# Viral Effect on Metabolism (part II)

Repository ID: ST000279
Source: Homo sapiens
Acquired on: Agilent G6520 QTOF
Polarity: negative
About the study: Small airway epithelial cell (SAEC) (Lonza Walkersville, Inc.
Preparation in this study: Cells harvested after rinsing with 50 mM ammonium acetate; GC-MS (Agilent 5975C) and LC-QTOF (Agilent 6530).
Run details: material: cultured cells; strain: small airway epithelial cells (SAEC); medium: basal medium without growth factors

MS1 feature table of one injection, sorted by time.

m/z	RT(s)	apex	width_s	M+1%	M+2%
269.045	622	2.3e3	138	-	-
287.097	622	1.4e3	16	-	-
445.260	622	1.3e3	14	-	-
513.285	623	1.9e3	52	-	-
514.289	624	1.7e3	40	-	-
418.249	625	2.3e3	53	-	-
263.105	625	1.9e3	43	-	-
265.029	625	1.3e3	24	-	-
287.100	626	1.7e3	85	-	-
781.466	626	1.3e3	17	-	-
344.997	626	1.3e3	18	-	-
337.230	627	1.8e3	39	-	-
195.042	627	1.5e3	19	-	-
469.259	627	1.5e3	15	-	-
498.267	627	1.3e3	27	-	-
276.051	628	1.7e3	80	-	-
287.224	628	1.6e3	11	-	-
444.252	628	1.3e3	39	-	-
435.283	629	2.2e3	11	-	-
430.249	629	1.6e3	39	-	-
289.116	629	1.5e3	10	-	-
538.324	629	1.5e3	31	-	-
490.295	629	1.4e3	9	-	-
662.367	629	1.3e3	38	-	-
365.241	630	1.9e3	7	-	-
460.284	630	1.5e3	15	-	-
156.988	630	1.5e3	35	-	-
583.347	630	1.5e3	41	-	-
315.252	630	1.3e3	9	-	-
388.138	631	2.0e3	7	-	-
474.259	631	1.8e3	11	-	-
503.275	631	1.8e3	12	-	-
295.184	632	1.5e3	11	-	-
486.258	632	1.4e3	11	-	-
176.932	632	1.2e3	13	-	-
495.288	633	1.6e3	13	-	-
195.039	633	1.3e3	6	-	-
390.130	633	1.3e3	29	-	-
463.286	634	2.3e3	93	-	-
156.952	634	2.2e3	69	-	-
325.189	634	1.8e3	135	-	-
232.926	634	1.7e3	7	-	-
455.121	634	1.2e3	107	-	-
248.054	635	2.3e3	30	-	-
500.260	635	1.6e3	34	-	-
317.093	635	1.5e3	35	-	-
491.283	635	1.3e3	13	-	-
289.075	636	2.5e3	41	32	-
271.022	636	2.2e3	12	-	-
98.953	636	1.9e3	166	-	-
183.009	636	1.3e3	108	-	-
476.311	637	1.8e3	23	-	-
504.255	637	1.4e3	6	-	-
347.086	637	1.3e3	9	-	-
505.273	637	1.3e3	25	-	-
462.282	638	1.9e3	29	-	-
235.108	638	1.3e3	25	-	-
688.383	638	1.3e3	10	-	-
406.245	638	1.3e3	59	-	-
636.354	638	1.3e3	28	-	-
471.267	639	1.7e3	41	-	-
369.099	640	1.3e3	67	-	-
610.350	640	1.3e3	28	-	-
471.266	641	1.7e3	18	-	-
477.297	641	1.2e3	33	-	-
120.034	642	2.6e3	8	-	-
210.916	642	1.8e3	46	-	-
235.111	642	1.5e3	56	-	-
377.194	642	1.4e3	19	-	-
254.960	642	1.4e3	74	-	-
372.119	642	1.3e3	12	-	-
307.021	642	1.2e3	12	-	-
513.290	643	2.1e3	5	-	-
275.055	644	1.5e3	9	-	-
563.352	644	1.3e3	12	-	-
528.275	644	1.2e3	6	-	-
494.295	645	2.6e3	104	-	-
323.203	645	1.3e3	31	-	-
485.275	646	1.3e3	48	-	-
517.280	647	2.2e3	31	-	-
444.255	647	1.6e3	22	-	-
462.275	647	1.5e3	6	-	-
665.346	647	1.3e3	53	-	-
406.243	647	1.3e3	12	-	-
330.983	648	2.2e3	20	-	-
492.291	648	1.6e3	24	-	-
281.249	649	2.4e3	49	-	-
511.315	649	2.1e3	14	-	-
116.999	649	1.7e3	49	-	-
420.244	649	1.6e3	25	-	-
499.283	649	1.4e3	26	-	-
315.247	649	1.3e3	9	-	-
347.214	650	1.7e3	35	-	-
531.291	650	1.6e3	5	-	-
430.248	650	1.4e3	19	-	-
382.204	651	1.3e3	15	-	-
419.240	652	1.5e3	9	-	-
194.984	652	1.4e3	20	-	-
647.367	652	1.2e3	47	-	-
176.930	653	1.5e3	93	-	-
